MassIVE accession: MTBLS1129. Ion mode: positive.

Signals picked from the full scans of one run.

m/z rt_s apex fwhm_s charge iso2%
518.554 370 5.7e3 2 - -
318.626 370 4.1e3 3 - -
502.344 370 3.9e3 2 1 -
586.305 370 3.8e3 3 - -
295.195 370 3.4e3 3 - -
240.099 371 1.1e4 3 - -
276.650 371 1.0e4 3 2 -
279.233 371 7.2e3 4 - -
595.261 371 4.2e3 3 1 -
318.118 371 3.2e3 3 - -
286.310 371 2.9e4 3 1 -
268.301 371 1.4e4 3 - -
340.321 372 1.3e4 4 1 -
255.942 372 1.4e4 3 - -
259.631 372 3.9e3 4 2 -
502.290 372 3.3e3 3 1 -
480.307 373 2.1e4 3 1 -
370.354 374 5.7e3 74 - -
255.945 374 1.5e4 4 - -
118.121 374 1.3e4 2 - -
184.002 374 9.2e3 5 - -
184.984 374 4.6e3 36 - -
239.966 374 9.7e3 3 - -
474.358 374 8.4e3 3 1 -
124.086 375 2.8e4 67 - -
504.308 375 8.7e3 3 1 -
149.081 375 3.3e3 30 - -
225.911 375 4.7e3 96 - -
303.231 375 3.8e3 4 - -
125.085 375 3.6e3 5 - -
399.768 375 3.5e3 32 - -
796.541 375 1.3e4 3 1 11
414.337 375 5.3e3 3 1 -
332.330 375 1.4e4 3 1 -
325.227 375 7.5e3 3 1 -
356.348 375 4.1e3 3 - -
757.469 376 1.1e4 3 - -
292.654 376 7.6e3 3 2 -
412.342 376 4.6e3 4 - -
611.250 376 8.7e3 3 1 -
595.283 376 6.5e3 2 1 -
306.128 376 4.9e3 3 2 -
537.283 376 4.0e3 3 - -
479.831 376 3.1e4 2 - -
479.938 376 1.7e4 2 - -
434.258 376 1.7e4 3 1 -
406.227 376 4.6e3 3 - -
203.618 376 3.8e3 3 2 -
297.260 376 3.4e3 2 - -
225.646 376 3.2e3 2 - -
538.244 377 2.2e4 2 1 -
255.628 377 1.9e4 3 2 -
568.337 377 1.3e4 2 1 -
217.632 377 1.2e4 3 2 -
336.309 377 1.1e4 2 1 -
288.600 377 8.9e3 2 - -
151.096 377 8.0e3 2 - -
329.208 377 7.7e3 3 - -
782.565 377 7.6e3 3 1 -
560.225 377 6.9e3 2 - -
265.596 377 6.4e3 2 - -
492.740 377 6.2e3 2 - -
622.200 377 4.9e3 2 1 -
780.551 377 4.4e3 2 1 -
808.581 377 4.1e3 2 1 -
390.195 377 4.0e3 3 1 -
561.144 377 4.0e3 3 - -
274.602 377 4.0e3 2 - -
467.210 377 3.8e3 3 - -
258.130 377 3.6e3 2 - -
729.416 377 3.5e3 4 - -
577.216 377 3.4e3 2 - -
490.224 377 1.4e4 3 1 -
282.277 377 1.2e4 3 1 -
433.232 377 1.2e4 3 - -
472.214 377 9.8e3 3 - -
454.788 377 8.6e3 2 - -
259.147 377 8.5e3 3 - -
510.215 377 8.1e3 3 1 43
398.325 377 7.6e3 3 1 -
907.577 377 7.5e3 2 1 -
365.133 377 7.1e3 2 1 -
465.277 377 5.2e3 2 2 -
375.204 377 4.5e3 3 - -
484.251 377 4.3e3 2 2 -
431.186 377 3.9e3 3 - -
691.463 377 3.5e3 3 - -
929.550 377 3.5e3 2 - -
713.443 377 2.3e4 3 1 8
945.526 377 1.9e4 2 1 -
393.237 377 4.4e3 3 - -
513.261 378 2.1e4 3 2 -
739.903 378 5.7e3 2 2 -
486.300 378 1.8e4 2 2 -
752.943 378 8.5e3 3 1 -
971.595 378 8.3e3 2 1 -
505.275 378 7.7e3 2 2 -
472.769 378 7.2e3 3 - -
463.763 378 5.3e3 3 2 -
474.748 378 4.5e3 3 - -
